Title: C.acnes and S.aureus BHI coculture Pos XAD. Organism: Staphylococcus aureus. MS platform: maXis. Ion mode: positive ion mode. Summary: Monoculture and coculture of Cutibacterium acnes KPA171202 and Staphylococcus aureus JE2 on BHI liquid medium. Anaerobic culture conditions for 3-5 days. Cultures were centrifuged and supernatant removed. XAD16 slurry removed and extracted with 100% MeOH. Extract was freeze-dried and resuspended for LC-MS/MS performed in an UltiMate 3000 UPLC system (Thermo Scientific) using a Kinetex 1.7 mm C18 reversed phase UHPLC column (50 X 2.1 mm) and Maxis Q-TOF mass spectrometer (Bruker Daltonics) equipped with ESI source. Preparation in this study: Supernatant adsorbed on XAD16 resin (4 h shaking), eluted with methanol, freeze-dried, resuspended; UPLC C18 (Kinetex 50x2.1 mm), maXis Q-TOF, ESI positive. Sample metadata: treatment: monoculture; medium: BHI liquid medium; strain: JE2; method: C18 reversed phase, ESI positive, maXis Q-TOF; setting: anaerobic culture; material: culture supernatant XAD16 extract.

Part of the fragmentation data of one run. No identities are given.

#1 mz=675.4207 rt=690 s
strong (>30%): 675.416
medium (5-30%): 120.090 195.132 290.063 370.083 372.129 610.227 673.355 673.501
weak (<5%): 258.102 343.211 358.095 447.110 606.335 631.467

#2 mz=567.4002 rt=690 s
strong (>30%): 567.403
medium (5-30%): 237.180 282.274 371.216 372.211
weak (<5%): 149.019 189.014 197.187 227.202 284.294 310.310 311.299 312.324 349.204 373.224 385.188 385.219 501.262 507.278 520.264 537.276 565.609

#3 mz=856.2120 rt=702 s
strong (>30%): 223.063 299.061 300.060 301.058 355.068 356.069 357.067 358.068 359.030 360.028 361.026 373.098 856.209
medium (5-30%): 167.055 225.049 285.008 286.010 287.005 362.026 371.101 372.102 431.086

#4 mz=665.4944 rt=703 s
strong (>30%): 353.228 665.495
medium (5-30%): 311.295 354.229 409.256
weak (<5%): 227.196 243.042 312.298 313.267 410.259 411.264 499.214 512.387 529.450 622.028

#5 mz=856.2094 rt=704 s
strong (>30%): 223.062 299.060 300.061 301.057 355.068 356.069 357.066 358.066 359.027 360.027 361.024 373.095 856.202
medium (5-30%): 167.055 224.063 225.056 285.006 287.007 359.061 371.099 372.099 431.087

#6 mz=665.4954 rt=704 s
strong (>30%): 353.227 665.495
medium (5-30%): 227.196 311.292 354.232 409.255 593.337
weak (<5%): 262.960 265.194 313.280 410.249 411.232 487.239 495.266 537.289 663.448

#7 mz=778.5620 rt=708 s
strong (>30%): 195.138 299.061 355.069 359.031 449.304
medium (5-30%): 139.075 149.135 151.150 167.144 196.147 223.063 286.013 300.061 301.058 303.021 356.071 357.060 358.071 360.029 374.088 429.087 450.310

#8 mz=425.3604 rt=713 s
strong (>30%): 425.358
medium (5-30%): 155.069 170.149 270.320 282.277
weak (<5%): 138.100 161.032 163.146 173.092 336.236 364.219 381.237 390.111

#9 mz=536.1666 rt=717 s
strong (>30%): 167.054 299.061
medium (5-30%): 149.047 223.066 225.048 237.115 239.093 241.096 281.055 282.053 282.281 285.042 300.062 322.250 344.978 345.973 359.023 360.028 415.041 533.354 534.433 534.490

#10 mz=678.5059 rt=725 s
strong (>30%): 195.137
medium (5-30%): 109.098 139.075 149.135 151.146 167.139 196.136
weak (<5%): 125.094 153.089 495.268

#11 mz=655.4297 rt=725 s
strong (>30%): 445.269 460.290 655.429
medium (5-30%): 124.120 322.243 404.176 417.235 446.266 460.237 461.296
weak (<5%): 159.031 173.113 183.137 195.101 286.996 312.947 339.100 593.302 653.415

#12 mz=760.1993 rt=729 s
strong (>30%): 223.063 225.042 299.062 355.068 371.100
medium (5-30%): 167.058 224.066 226.044 281.048 285.008 297.077 300.060 301.060 303.019 356.072 357.070 359.025 360.027 373.082 429.085 430.081 431.083

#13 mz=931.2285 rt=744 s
strong (>30%): 299.062 355.065 356.068 357.064 358.069 359.024 359.066 361.026 929.226 931.230
medium (5-30%): 167.055 225.060 287.005 300.061 301.058 360.023 362.028 371.103 373.097 374.092 431.086 432.085

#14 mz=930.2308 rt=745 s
strong (>30%): 299.061 301.058 355.069 356.070 357.066 359.027 361.026 371.100 373.098 431.086 930.229
medium (5-30%): 167.054 223.062 224.062 285.007 300.061 358.067 360.028 372.103 374.093 429.084 430.089

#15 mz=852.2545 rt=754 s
strong (>30%): 223.063 299.062 355.069 359.026 371.104
medium (5-30%): 167.053 224.072 225.047 281.052 285.006 297.082 300.067 356.064 357.069 361.017 372.102 373.076 374.082 429.092 430.089 431.087 445.119

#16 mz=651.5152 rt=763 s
strong (>30%): 651.517
medium (5-30%): 313.277 339.249 340.258 395.282
weak (<5%): 138.058 188.075 227.199 240.241 255.230 314.276 315.285 335.262 381.194 396.284 535.181 543.256 606.323 608.441

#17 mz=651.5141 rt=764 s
strong (>30%): 651.515
medium (5-30%): 313.279 339.250 340.243 395.276 396.280
weak (<5%): 116.073 227.199 245.109 255.225 261.041 324.197 341.255 349.109 367.008 395.164 443.348 606.288 608.411 609.427 649.045

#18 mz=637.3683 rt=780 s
strong (>30%): 569.381 570.389
medium (5-30%): 283.260 336.200 345.126 457.256 458.259
weak (<5%): 203.024 401.168 571.368 634.504

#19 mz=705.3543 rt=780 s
strong (>30%): 569.379 570.383
medium (5-30%): 225.039 345.131 355.067 457.252 458.258 551.327 571.384
weak (<5%): 115.073 158.961 180.106 254.096 285.067 349.175 703.462

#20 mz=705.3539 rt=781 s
strong (>30%): 569.379 570.384
medium (5-30%): 341.015 345.125 356.069 359.036 457.254 571.377
weak (<5%): 161.014 268.045 287.153 375.069 458.286 568.289

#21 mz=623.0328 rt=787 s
strong (>30%): 477.990 540.005 558.016 623.033
medium (5-30%): 125.991 287.945 289.943 331.952 351.960 353.956 373.961 393.969 413.977 415.974 455.986 457.979 475.996 541.010
weak (<5%): 290.925 395.967 559.020 602.020

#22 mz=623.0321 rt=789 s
strong (>30%): 477.992 540.006 558.016 623.033
medium (5-30%): 287.950 331.954 351.959 393.970 413.975 415.974 455.987 457.981 475.993 541.007
weak (<5%): 248.977 289.943 290.921 291.939 333.952 349.965 395.966 478.991

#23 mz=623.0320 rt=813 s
strong (>30%): 477.989 540.006 558.016 623.032
medium (5-30%): 287.945 289.942 291.936 331.953 351.961 353.959 393.970 395.968 413.977 415.970 455.988 457.983 475.993 541.009
weak (<5%): 311.945 329.959 333.947 478.990

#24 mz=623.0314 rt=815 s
strong (>30%): 477.989 540.005 558.017 623.031
medium (5-30%): 289.942 331.953 351.961 373.965 393.971 413.975 415.974 455.986 457.984 475.994 541.007
weak (<5%): 247.931 269.938 287.948 290.926 353.955 395.963 559.014

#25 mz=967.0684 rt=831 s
strong (>30%): 922.018
medium (5-30%): 158.962 923.018 924.021
weak (<5%): 204.089 248.139 251.140 348.074 589.726 763.805 957.897
